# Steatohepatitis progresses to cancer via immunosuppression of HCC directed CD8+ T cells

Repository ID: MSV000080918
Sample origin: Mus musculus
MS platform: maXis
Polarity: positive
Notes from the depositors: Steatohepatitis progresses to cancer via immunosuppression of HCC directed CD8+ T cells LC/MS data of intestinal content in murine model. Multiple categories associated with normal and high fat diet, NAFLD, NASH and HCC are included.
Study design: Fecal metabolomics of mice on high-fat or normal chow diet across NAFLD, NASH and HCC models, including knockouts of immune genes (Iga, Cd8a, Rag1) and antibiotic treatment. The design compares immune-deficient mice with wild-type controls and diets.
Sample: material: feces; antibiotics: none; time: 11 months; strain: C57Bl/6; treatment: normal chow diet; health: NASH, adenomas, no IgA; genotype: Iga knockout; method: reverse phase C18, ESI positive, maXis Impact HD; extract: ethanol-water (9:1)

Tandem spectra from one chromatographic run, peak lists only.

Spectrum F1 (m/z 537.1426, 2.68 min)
127.0753 : 0.037
136.0740 : 0.051
143.0879 : 0.029
160.0764 : 0.035
178.2183 : 0.037
183.1353 : 0.029
187.0063 : 0.377
205.0169 : 0.437
206.0224 : 0.081
209.0233 : 0.046
221.1307 : 0.033
223.0285 : 0.849
224.0321 : 0.089
241.0377 : 0.812
242.0441 : 0.123
259.0493 : 0.055
371.0804 : 1.000
372.0861 : 0.136
373.0910 : 0.055
389.0483 : 0.060
389.0917 : 0.984
390.0967 : 0.160
391.1426 : 0.032
405.1255 : 0.039
406.1459 : 0.032
469.6590 : 0.033
534.2484 : 0.042
535.2547 : 0.043

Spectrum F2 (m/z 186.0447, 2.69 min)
98.9735 : 0.086
99.0788 : 0.063
107.0431 : 0.161
117.9811 : 0.060
121.0642 : 0.638
122.9445 : 0.063
127.0506 : 0.080
127.1100 : 0.046
129.1026 : 0.052
132.9973 : 0.075
140.1091 : 0.057
142.0940 : 0.109
145.9275 : 0.049
146.0186 : 0.060
147.0431 : 0.034
149.0588 : 1.000
153.0088 : 0.098
158.0132 : 0.046
165.0091 : 0.052
167.9939 : 0.115
168.0783 : 0.138
171.1007 : 0.055
176.9924 : 0.072
181.0241 : 0.069
186.0442 : 0.388

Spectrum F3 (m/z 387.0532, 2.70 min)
103.0516 : 0.084
121.0646 : 0.415
149.0578 : 0.120
205.0187 : 0.086
219.0635 : 0.285
220.9922 : 0.263
221.9918 : 0.093
223.0220 : 0.118
230.9827 : 0.111
234.9681 : 0.098
237.0059 : 0.135
239.0005 : 0.671
241.0040 : 0.140
241.0393 : 0.133
260.8177 : 0.113
296.0997 : 0.093
298.1338 : 0.088
306.1047 : 0.103
329.8522 : 0.086
343.0399 : 0.096
351.0300 : 0.231
351.1873 : 0.103
370.8754 : 0.091
385.0456 : 0.150
385.1570 : 0.118
385.1925 : 0.103
385.2294 : 0.093
387.0512 : 1.000

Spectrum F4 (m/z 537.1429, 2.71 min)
86.0964 : 0.062
104.0750 : 0.061
119.8541 : 0.090
136.0733 : 0.078
181.0812 : 0.079
187.0080 : 0.343
205.0178 : 0.816
206.0216 : 0.174
223.0276 : 1.000
224.0063 : 0.084
227.1200 : 0.064
230.1111 : 0.059
241.0396 : 0.512
242.0438 : 0.123
259.0452 : 0.162
279.0980 : 0.066
288.0817 : 0.061
299.0755 : 0.112
316.9200 : 0.064
371.0797 : 0.927
372.0834 : 0.171
373.1254 : 0.064
389.0936 : 0.912
390.0913 : 0.161
430.2298 : 0.069
514.9898 : 0.062
535.2458 : 0.064
535.3423 : 0.071

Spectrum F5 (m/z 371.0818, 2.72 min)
86.0942 : 0.174
113.1125 : 0.132
129.0541 : 0.151
132.0990 : 0.221
140.0661 : 0.116
149.0415 : 0.124
169.0146 : 0.132
170.9541 : 0.136
182.0903 : 0.147
187.0088 : 0.372
197.1299 : 0.233
205.0215 : 0.477
211.0766 : 0.120
219.2144 : 0.155
223.0297 : 0.946
224.0343 : 0.372
239.1942 : 0.190
241.0390 : 1.000
256.1070 : 0.132
259.1608 : 0.136
306.1028 : 0.136
309.0948 : 0.163
327.1179 : 0.128
328.1752 : 0.140
352.1568 : 0.174
356.2259 : 0.171
369.2272 : 0.186
371.0822 : 0.558

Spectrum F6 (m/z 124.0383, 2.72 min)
84.9571 : 0.071
103.0116 : 0.041
113.9580 : 0.023
121.0191 : 0.134
124.0388 : 1.000

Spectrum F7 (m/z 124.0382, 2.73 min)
112.0150 : 0.038
121.0208 : 0.154
124.0384 : 1.000

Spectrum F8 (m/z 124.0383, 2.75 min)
79.0481 : 0.044
101.8722 : 0.057
109.0262 : 0.036
112.0159 : 0.040
113.9636 : 0.055
121.0236 : 0.050
124.0384 : 1.000

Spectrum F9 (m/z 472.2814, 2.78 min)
149.0604 : 0.027
181.0780 : 0.029
200.0518 : 0.028
206.1182 : 0.220
213.1220 : 0.036
218.1080 : 0.037
228.1401 : 0.028
235.1448 : 0.052
236.1280 : 0.086
259.0956 : 0.048
277.1906 : 0.056
279.0891 : 0.036
306.2218 : 0.033
307.1984 : 0.054
352.1504 : 0.033
358.7182 : 0.028
382.1788 : 0.030
396.1570 : 0.028
413.2632 : 0.032
424.2127 : 0.028
455.1757 : 0.038
455.2497 : 0.070
456.2700 : 0.037
462.2024 : 0.030
469.2722 : 0.034
469.3142 : 0.031
470.2090 : 0.054
472.2798 : 1.000

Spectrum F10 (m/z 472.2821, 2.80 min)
115.0474 : 0.030
137.0603 : 0.063
165.0615 : 0.040
170.0946 : 0.043
178.0637 : 0.033
183.1482 : 0.031
203.0962 : 0.042
206.1182 : 0.133
213.1256 : 0.047
224.1024 : 0.032
227.8626 : 0.031
231.0711 : 0.034
236.1308 : 0.123
277.1875 : 0.041
305.0834 : 0.031
306.2213 : 0.056
307.2003 : 0.070
332.1315 : 0.034
353.1050 : 0.047
385.6845 : 0.032
414.1656 : 0.030
418.8582 : 0.031
424.2465 : 0.039
453.2068 : 0.038
455.2512 : 0.039
469.9577 : 0.031
470.2195 : 0.074
472.2825 : 1.000

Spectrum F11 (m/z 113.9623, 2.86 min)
83.0388 : 0.062
87.9663 : 0.089
90.9457 : 0.168
97.9673 : 0.055
98.0685 : 0.120
100.9390 : 0.107
111.0229 : 0.127
113.9637 : 1.000

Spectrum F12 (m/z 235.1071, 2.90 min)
120.0819 : 0.101
123.0397 : 0.174
132.9745 : 0.050
151.0462 : 0.119
155.0724 : 0.147
157.1089 : 0.151
162.1026 : 0.096
171.1164 : 0.087
192.0839 : 0.128
192.9769 : 0.069
193.1273 : 0.115
198.1162 : 0.271
200.0364 : 0.124
201.0605 : 0.087
206.9769 : 0.110
217.0988 : 0.087
217.1926 : 0.073
225.1376 : 0.128
226.9933 : 0.165
232.0473 : 0.073
235.1104 : 1.000

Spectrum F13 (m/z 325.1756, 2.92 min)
83.0811 : 0.141
126.0899 : 1.000
136.0733 : 0.205
137.1031 : 0.177
182.0915 : 0.273
194.1215 : 0.145
202.1064 : 0.225
207.0582 : 0.137
234.0975 : 0.133
245.2295 : 0.169
252.0899 : 0.133
256.8311 : 0.354
269.0343 : 0.161
272.0198 : 0.169
278.1194 : 0.133
279.1248 : 0.137
279.2288 : 0.217
279.6919 : 0.157
285.2812 : 0.205
293.0817 : 0.181
302.1589 : 0.133
306.1810 : 0.165
309.2870 : 0.169
311.2917 : 0.193
320.8469 : 0.173
322.2141 : 0.213
323.1943 : 0.562
325.1725 : 0.896

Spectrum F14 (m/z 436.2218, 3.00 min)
126.9708 : 0.365
145.0262 : 0.394
147.1105 : 0.298
164.0685 : 0.279
214.0996 : 0.279
226.1027 : 0.308
235.0755 : 0.500
243.0944 : 0.317
264.0733 : 0.423
291.0691 : 1.000
309.7379 : 0.327
310.0905 : 0.529
333.0903 : 0.442
348.1198 : 0.923
349.0991 : 0.442
371.0751 : 0.288
386.1472 : 0.279
387.8108 : 0.548
388.1909 : 0.279
389.1794 : 0.317
397.1925 : 0.288
397.6652 : 0.346
416.2091 : 0.308
416.6684 : 0.308
419.2132 : 0.375
426.0780 : 0.346
434.1700 : 0.404
434.2739 : 0.279

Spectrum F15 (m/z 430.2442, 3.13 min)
81.0690 : 0.076
115.0376 : 0.124
119.0877 : 0.066
122.1130 : 0.068
123.1162 : 0.105
159.0650 : 0.176
176.0927 : 0.122
216.1237 : 0.969
231.0760 : 0.066
232.1658 : 0.076
236.0870 : 0.087
242.1425 : 0.072
255.0632 : 0.066
259.0664 : 0.070
267.9163 : 0.068
268.0730 : 0.070
273.1443 : 0.068
308.1155 : 0.078
329.0751 : 0.066
337.0425 : 0.064
363.9747 : 0.066
368.1671 : 0.066
369.1839 : 0.066
384.0804 : 0.078
395.6814 : 0.072
411.1949 : 0.072
428.2470 : 0.130
430.2470 : 1.000

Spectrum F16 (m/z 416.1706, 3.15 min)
107.0470 : 0.071
118.0843 : 0.065
179.0317 : 0.068
193.0497 : 0.155
194.0528 : 0.030
272.1813 : 0.020
299.0931 : 1.000
300.0962 : 0.116
414.2131 : 0.022

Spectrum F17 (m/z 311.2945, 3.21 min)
81.0676 : 0.186
85.0625 : 0.138
86.0948 : 0.117
109.1043 : 0.166
135.1108 : 0.186
136.1236 : 0.150
149.1330 : 0.146
151.1472 : 0.150
157.1267 : 0.154
163.1454 : 0.219
165.0544 : 0.130
165.1638 : 0.194
167.1840 : 0.154
186.1476 : 0.117
191.0178 : 0.130
247.2441 : 0.243
250.1147 : 0.130
264.2439 : 0.202
264.9593 : 0.150
265.1910 : 0.130
265.2553 : 0.243
282.1496 : 0.117
285.2903 : 0.158
291.0919 : 0.150
291.1299 : 0.130
301.3140 : 0.130
309.2845 : 0.194
311.2940 : 1.000

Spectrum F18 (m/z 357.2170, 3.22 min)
86.0949 : 0.237
102.0908 : 0.158
116.0642 : 0.220
141.0158 : 0.125
143.0977 : 0.137
152.1086 : 0.141
165.0694 : 0.133
199.1848 : 0.307
207.1019 : 0.125
216.1338 : 0.191
227.1402 : 0.141
227.1858 : 0.141
234.1286 : 0.174
250.1593 : 0.830
251.1578 : 0.149
255.2315 : 0.120
270.0714 : 0.120
271.1245 : 0.137
283.1852 : 0.158
286.1560 : 0.133
286.1814 : 0.120
293.2036 : 0.125
316.1071 : 0.203
317.0081 : 0.162
331.2342 : 0.220
342.1436 : 0.166
355.2367 : 0.241
357.2182 : 1.000

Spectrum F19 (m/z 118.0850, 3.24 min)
106.8561 : 0.046
106.8831 : 0.096
107.0228 : 0.113
107.0952 : 0.070
108.0068 : 0.089
118.0854 : 1.000

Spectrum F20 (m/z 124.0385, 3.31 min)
123.0543 : 0.185
123.0889 : 0.049
124.0033 : 0.038
124.0388 : 1.000
124.0870 : 0.183

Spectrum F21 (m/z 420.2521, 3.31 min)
116.0686 : 0.039
168.1005 : 0.083
199.1542 : 0.043
232.1463 : 0.040
238.9997 : 0.038
256.1441 : 0.044
263.1480 : 0.045
277.1603 : 0.158
292.1688 : 0.043
295.0510 : 0.047
295.1654 : 0.088
303.1647 : 0.047
308.0750 : 0.039
324.1763 : 0.042
330.1864 : 0.043
337.2056 : 0.052
356.1046 : 0.044
372.6870 : 0.039
381.2294 : 0.042
385.7244 : 0.039
387.1667 : 0.044
387.4492 : 0.043
393.6541 : 0.040
400.2104 : 0.043
401.1595 : 0.042
402.2543 : 0.039
418.2592 : 0.091
420.2495 : 1.000

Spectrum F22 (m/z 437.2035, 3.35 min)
95.0838 : 0.176
147.0815 : 0.111
156.1138 : 0.118
159.0897 : 0.129
162.9525 : 0.097
167.0616 : 0.097
190.0870 : 0.097
215.1383 : 0.115
234.1694 : 0.108
243.1345 : 0.204
245.0731 : 0.104
258.0768 : 0.108
298.1940 : 0.115
302.8248 : 0.097
306.1393 : 0.111
314.7034 : 0.115
333.1898 : 0.104
339.1577 : 0.111
343.1965 : 0.104
347.1728 : 0.136
360.1862 : 0.100
383.0757 : 0.133
396.1808 : 0.125
404.1551 : 0.108
404.2050 : 0.100
414.8159 : 0.108
435.1758 : 0.158
437.2025 : 1.000

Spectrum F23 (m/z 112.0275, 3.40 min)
75.0075 : 0.104
81.0093 : 0.086
84.0148 : 0.086
90.0118 : 0.086
93.0209 : 0.183
98.0064 : 0.098
99.0169 : 0.071
106.0108 : 0.083
107.0268 : 0.095
109.0170 : 0.092
112.0280 : 1.000

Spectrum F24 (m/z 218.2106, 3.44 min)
95.0777 : 0.075
131.0010 : 0.129
134.9539 : 0.048
194.0256 : 0.075
196.0469 : 0.084
200.2071 : 0.078
206.1280 : 0.063
206.2156 : 0.072
207.0686 : 0.093
218.2140 : 1.000

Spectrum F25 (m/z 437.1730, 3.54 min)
85.0197 : 0.214
132.0135 : 0.161
133.0848 : 0.226
147.0435 : 0.196
153.0514 : 0.161
163.0705 : 0.167
176.1022 : 0.161
179.1157 : 0.161
189.0722 : 0.393
239.0554 : 0.202
243.0560 : 0.167
248.2582 : 0.274
275.1633 : 0.184
290.0998 : 0.184
292.2108 : 0.167
335.1723 : 0.238
348.1439 : 0.220
349.0494 : 0.196
353.9526 : 0.262
375.3304 : 0.173
375.7657 : 0.202
378.0981 : 0.458
409.7516 : 0.244
417.1787 : 0.196
420.1390 : 0.405
421.1467 : 0.173
435.2168 : 0.167
437.1738 : 1.000

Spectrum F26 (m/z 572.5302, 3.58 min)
79.0484 : 0.198
84.0793 : 0.137
149.0603 : 0.141
161.0608 : 0.179
181.0738 : 0.146
196.9234 : 0.141
209.0851 : 0.146
209.1437 : 0.137
219.1152 : 0.151
221.0832 : 0.156
239.1010 : 0.137
257.1129 : 0.208
266.0849 : 0.137
328.1640 : 0.170
341.1064 : 0.212
400.3141 : 0.151
415.0999 : 0.184
421.1758 : 0.137
429.7043 : 0.165
505.2210 : 0.141
506.7860 : 0.146
526.5029 : 1.000
527.0089 : 0.415
527.9410 : 0.203
539.2567 : 0.151
543.9909 : 0.137
569.2727 : 0.160
570.3365 : 0.255

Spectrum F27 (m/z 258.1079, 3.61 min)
83.0496 : 0.064
85.0478 : 0.053
98.9724 : 0.049
129.0697 : 0.045
130.9998 : 0.094
139.0366 : 0.069
139.1444 : 0.043
150.0608 : 0.060
182.9970 : 0.068
183.0846 : 0.045
183.1713 : 0.058
197.0142 : 0.118
197.0651 : 0.056
203.0799 : 0.054
203.9932 : 0.047
204.9980 : 0.053
205.1552 : 0.053
211.1479 : 0.049
212.0482 : 0.084
212.0830 : 1.000
212.2281 : 0.053
221.0880 : 0.219
223.0260 : 0.171
227.0406 : 0.073
230.0892 : 0.062
238.1651 : 0.043
241.0370 : 0.077
250.0371 : 0.051

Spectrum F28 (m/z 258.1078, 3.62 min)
95.0816 : 0.047
113.0593 : 0.040
126.0289 : 0.055
130.9985 : 0.132
132.9630 : 0.040
139.0379 : 0.083
149.0630 : 0.109
158.9861 : 0.065
160.1356 : 0.051
166.9772 : 0.093
177.0358 : 0.055
181.0280 : 0.059
184.9865 : 0.047
187.0053 : 0.095
202.0098 : 0.055
205.0162 : 0.061
206.0674 : 0.075
212.0836 : 1.000
221.0884 : 0.107
221.1168 : 0.057
223.0475 : 0.188
228.0854 : 0.071
234.0047 : 0.053
239.0480 : 0.047
240.1622 : 0.065
240.1890 : 0.055
242.1582 : 0.077
247.3090 : 0.067

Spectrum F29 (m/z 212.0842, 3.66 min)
81.0692 : 0.075
84.9595 : 0.049
131.0020 : 0.082
139.0588 : 0.079
144.0014 : 0.075
147.9445 : 0.066
148.9713 : 0.066
149.0611 : 0.043
152.0044 : 0.082
163.0806 : 0.082
167.1061 : 0.079
172.9513 : 0.085
174.0908 : 0.085
179.1461 : 0.089
181.0554 : 0.085
187.0113 : 0.075
194.0862 : 0.128
198.0219 : 0.131
201.0975 : 0.085
205.0231 : 0.052
206.0185 : 0.043
212.0848 : 1.000

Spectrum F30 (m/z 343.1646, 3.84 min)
82.0342 : 0.079
86.0992 : 0.097
119.0509 : 0.097
154.1216 : 0.087
170.0921 : 0.071
177.0241 : 0.097
215.1130 : 0.126
219.1629 : 0.102
221.0300 : 0.079
237.0511 : 0.081
237.1317 : 0.073
263.0705 : 0.071
265.2554 : 0.102
267.1117 : 0.081
280.0598 : 0.071
295.0593 : 0.071
308.1570 : 0.071
310.1753 : 0.115
315.1834 : 0.071
318.6817 : 0.071
323.1423 : 0.102
324.1713 : 0.073
324.2055 : 0.071
325.9662 : 0.084
339.2661 : 0.071
340.9549 : 0.084
341.0633 : 0.081
343.1619 : 1.000

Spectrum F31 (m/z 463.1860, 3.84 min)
112.0737 : 0.083
130.0624 : 0.078
144.0852 : 0.066
184.0740 : 0.066
185.0954 : 0.071
197.1087 : 0.066
199.1546 : 0.103
205.1568 : 0.071
211.0426 : 0.076
223.0356 : 0.076
231.9849 : 0.078
258.3062 : 0.078
274.1572 : 0.095
276.1738 : 0.064
296.0848 : 0.066
325.1302 : 0.066
353.2411 : 0.066
363.1465 : 0.095
377.1320 : 0.066
381.1327 : 0.073
384.0850 : 0.120
406.1628 : 0.081
431.4049 : 0.115
454.7840 : 0.083
460.6664 : 0.078
460.6960 : 0.066
461.2961 : 0.164
463.1884 : 1.000

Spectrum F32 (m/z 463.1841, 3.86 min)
109.0249 : 0.081
120.0617 : 0.096
135.1018 : 0.093
145.0697 : 0.104
183.1751 : 0.084
209.0606 : 0.107
221.1581 : 0.093
226.0609 : 0.099
227.0600 : 0.099
235.1125 : 0.081
241.1909 : 0.096
251.0527 : 0.096
273.1092 : 0.093
294.2298 : 0.101
311.2177 : 0.128
337.2170 : 0.122
349.0984 : 0.099
362.1784 : 0.093
365.2522 : 0.087
374.1487 : 0.081
387.0591 : 0.081
419.1102 : 0.081
443.6916 : 0.136
446.2724 : 0.096
448.1479 : 0.119
452.8650 : 0.096
461.2003 : 0.104
463.1891 : 1.000

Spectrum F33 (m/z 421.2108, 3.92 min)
137.0486 : 0.168
179.0695 : 0.133
179.1217 : 0.119
180.1054 : 0.128
184.0452 : 0.115
191.0430 : 0.177
196.0701 : 0.159
218.0368 : 0.133
219.1094 : 0.133
231.0623 : 0.115
240.1122 : 0.190
242.1477 : 0.119
267.1288 : 0.142
294.1328 : 0.124
295.2049 : 0.115
300.1501 : 0.119
301.0306 : 0.164
301.1646 : 0.115
331.2096 : 0.243
337.2084 : 0.226
346.1628 : 0.119
349.2017 : 0.119
360.9288 : 0.146
379.0546 : 0.146
383.1449 : 0.115
402.2578 : 0.146
411.2253 : 0.128
421.2113 : 1.000

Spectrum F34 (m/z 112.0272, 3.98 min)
84.0139 : 0.134
89.9963 : 0.079
93.0219 : 0.088
109.0163 : 0.070
109.0367 : 0.076
112.0266 : 1.000

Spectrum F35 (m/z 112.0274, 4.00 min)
75.0061 : 0.077
84.0141 : 0.101
88.9459 : 0.058
93.0191 : 0.344
97.0265 : 0.089
99.0205 : 0.212
100.0129 : 0.080
101.0118 : 0.055
105.0133 : 0.072
109.0331 : 0.072
112.0265 : 1.000

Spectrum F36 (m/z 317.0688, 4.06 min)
130.9998 : 0.082
132.9949 : 0.096
134.0583 : 0.082
145.0984 : 0.160
146.1078 : 0.102
149.0996 : 0.082
154.9687 : 0.096
177.0911 : 0.082
178.0435 : 0.130
181.0277 : 0.082
181.0714 : 0.082
182.9997 : 0.113
195.0454 : 0.096
199.0284 : 0.130
222.1243 : 0.092
227.0284 : 0.085
228.0917 : 0.082
231.0734 : 0.089
243.1815 : 0.113
257.0631 : 0.085
270.1367 : 0.099
274.0500 : 0.283
279.1392 : 0.092
283.1900 : 0.096
297.1546 : 0.157
302.0400 : 0.205
315.1196 : 0.150
317.0654 : 1.000

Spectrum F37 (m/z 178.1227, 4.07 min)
82.9803 : 0.125
112.9911 : 0.172
119.0469 : 0.156
131.0028 : 0.102
133.0960 : 0.105
135.9341 : 0.102
136.9132 : 0.082
149.0129 : 0.242
149.0366 : 0.070
150.0229 : 0.090
158.0741 : 0.094
167.0193 : 0.066
178.1244 : 1.000

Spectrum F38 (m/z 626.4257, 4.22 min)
129.0527 : 0.069
129.1078 : 0.082
159.0114 : 0.082
171.1107 : 0.104
185.1275 : 0.149
211.1572 : 0.069
216.1011 : 0.080
216.1335 : 0.091
224.0852 : 0.069
253.9354 : 0.076
298.2181 : 0.216
309.2009 : 0.076
314.0280 : 0.080
319.1675 : 0.071
392.4753 : 0.071
411.2031 : 0.084
431.2003 : 0.080
437.2536 : 0.091
484.8189 : 0.071
510.2874 : 0.080
513.3375 : 0.117
589.2710 : 0.076
604.0309 : 0.078
608.4133 : 0.106
621.2369 : 0.078
624.2885 : 0.162
624.3438 : 0.108
626.4242 : 1.000

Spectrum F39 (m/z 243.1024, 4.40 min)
107.0472 : 0.357
108.0519 : 0.066
115.0510 : 0.042
121.0655 : 0.050
123.0425 : 1.000
124.0468 : 0.058
132.0515 : 0.070
133.0641 : 0.646
137.0608 : 0.042
139.0749 : 0.046
161.0331 : 0.046
166.0780 : 0.064
173.9828 : 0.034
177.9597 : 0.140
178.0311 : 0.024
181.0641 : 0.052
188.1579 : 0.058
191.1425 : 0.042
193.0060 : 0.046
198.0067 : 0.054
200.9710 : 0.078
210.1259 : 0.056
212.0847 : 0.064
212.1365 : 0.024
222.0793 : 0.048
243.1045 : 0.621

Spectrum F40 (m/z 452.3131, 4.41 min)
110.0726 : 0.155
111.0819 : 0.073
118.1000 : 0.062
119.0909 : 0.062
121.0581 : 0.082
124.1208 : 0.058
139.0421 : 0.069
139.1075 : 0.065
144.0985 : 0.099
156.0769 : 0.112
184.0755 : 0.067
223.0922 : 0.086
271.0566 : 0.058
272.0529 : 0.062
290.1133 : 0.056
317.1746 : 0.088
321.1386 : 0.058
332.1564 : 0.067
336.2201 : 0.065
394.2407 : 0.078
397.2515 : 0.065
400.2658 : 0.069
442.6867 : 0.075
450.1820 : 0.093
450.2225 : 0.073
450.3070 : 0.060
450.4909 : 0.071
452.3129 : 1.000

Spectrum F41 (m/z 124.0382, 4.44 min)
77.0178 : 0.053
81.0493 : 0.089
100.9416 : 0.032
106.0287 : 0.038
124.0379 : 1.000

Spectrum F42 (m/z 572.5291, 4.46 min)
128.0799 : 0.170
173.1348 : 0.165
181.0891 : 0.204
191.1808 : 0.151
223.0454 : 0.165
230.0568 : 0.170
247.1314 : 0.165
314.2006 : 0.170
316.1301 : 0.141
337.1857 : 0.189
354.1990 : 0.146
372.1258 : 0.151
449.2370 : 0.146
473.3173 : 0.165
488.2881 : 0.170
516.2571 : 0.160
526.5050 : 1.000
527.0201 : 0.340
528.2481 : 0.155
528.3043 : 0.189
535.5325 : 0.374
557.2679 : 0.243
565.9651 : 0.170
568.1146 : 0.151
569.3613 : 0.155
570.1522 : 0.146
570.2699 : 0.146
572.5320 : 0.160

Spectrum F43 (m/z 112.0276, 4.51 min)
84.0116 : 0.078
88.0026 : 0.132
93.0190 : 0.366
99.0191 : 0.331
103.0210 : 0.109
109.0163 : 0.148
112.0275 : 1.000

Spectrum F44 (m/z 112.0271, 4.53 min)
87.9996 : 0.111
93.0194 : 0.325
103.0120 : 0.094
106.0124 : 0.094
112.0269 : 1.000

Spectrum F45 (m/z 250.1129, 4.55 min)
84.0594 : 0.043
127.0570 : 0.072
134.0492 : 0.338
135.0503 : 0.049
136.9463 : 0.082
157.0168 : 0.085
165.0228 : 0.079
168.0255 : 0.089
171.1105 : 0.059
177.0353 : 0.062
182.0482 : 0.429
183.0499 : 0.062
184.9659 : 0.102
193.0028 : 0.089
194.0477 : 0.072
195.1013 : 0.092
206.9855 : 0.046
221.1534 : 0.108
222.0974 : 0.121
225.1288 : 0.085
230.1157 : 0.052
233.0808 : 0.056
250.1097 : 1.000

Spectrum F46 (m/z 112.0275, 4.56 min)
75.0099 : 0.173
84.0130 : 0.098
89.9467 : 0.048
93.0184 : 0.134
97.0187 : 0.079
98.0035 : 0.055
98.0170 : 0.091
99.0203 : 0.252
103.0196 : 0.062
106.0195 : 0.120
112.0274 : 1.000

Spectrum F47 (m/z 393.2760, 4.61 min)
87.0909 : 0.144
107.0826 : 0.119
114.0536 : 0.208
119.0863 : 0.216
155.0847 : 0.110
201.1712 : 0.153
215.1067 : 0.131
227.1159 : 0.131
229.1242 : 0.123
253.1730 : 0.144
264.0453 : 0.106
281.0394 : 0.144
286.1294 : 0.123
289.1069 : 0.174
294.2610 : 0.136
327.0620 : 0.114
328.1782 : 0.110
328.2203 : 0.153
338.6820 : 0.131
342.1232 : 0.114
345.1705 : 0.182
356.2185 : 0.123
357.2503 : 0.275
358.2379 : 0.127
375.2586 : 0.271
391.2284 : 0.127
391.6671 : 0.119
393.2718 : 1.000

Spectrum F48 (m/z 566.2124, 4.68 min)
116.0693 : 0.045
149.1309 : 0.044
187.1509 : 0.045
209.1527 : 0.034
240.8081 : 0.039
371.2584 : 0.086
409.2053 : 0.082
410.2063 : 0.065
425.1960 : 0.043
427.2147 : 0.306
428.2204 : 0.102
445.2276 : 0.582
446.2360 : 0.095
447.2378 : 0.061
463.2354 : 0.102
509.3000 : 0.040
525.1866 : 0.209
526.1886 : 0.126
527.1824 : 0.080
527.3140 : 0.033
528.2963 : 0.037
528.3323 : 0.065
536.6972 : 0.034
543.1937 : 1.000
544.1960 : 0.349
545.1918 : 0.126
547.2178 : 0.039
551.9451 : 0.034

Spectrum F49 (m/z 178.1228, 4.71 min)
97.9787 : 0.036
112.0271 : 0.117
119.0476 : 0.228
125.0204 : 0.123
131.0007 : 0.060
136.9556 : 0.054
137.0191 : 0.072
148.8375 : 0.048
149.0132 : 0.231
155.0285 : 0.159
157.0397 : 0.066
161.0713 : 0.042
178.1250 : 1.000

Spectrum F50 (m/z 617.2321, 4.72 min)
171.1152 : 0.138
178.1673 : 0.138
258.1134 : 0.161
283.1014 : 0.157
337.1984 : 0.143
376.7420 : 0.143
409.1988 : 0.217
427.2174 : 0.184
427.2428 : 0.157
445.2270 : 1.000
446.2314 : 0.512
447.2335 : 0.166
462.3249 : 0.161
463.2342 : 0.240
468.2599 : 0.203
502.2343 : 0.194
525.1746 : 0.240
526.1861 : 0.240
538.3630 : 0.143
543.2016 : 0.991
544.1824 : 0.295
545.2010 : 0.253
581.1152 : 0.147
581.3796 : 0.161
596.3435 : 0.166
614.3009 : 0.143
615.3885 : 0.147
617.2308 : 0.977

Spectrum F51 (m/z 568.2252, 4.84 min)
355.2624 : 0.040
375.1985 : 0.021
393.2107 : 0.168
394.2135 : 0.088
411.2223 : 0.401
412.2261 : 0.093
429.2324 : 0.314
430.2345 : 0.069
447.2411 : 0.342
448.2503 : 0.062
465.2485 : 0.044
491.1857 : 0.050
509.1879 : 0.153
511.1822 : 0.020
527.1995 : 0.620
528.1997 : 0.129
529.1967 : 0.071
545.2090 : 1.000
546.2130 : 0.186
547.2123 : 0.086
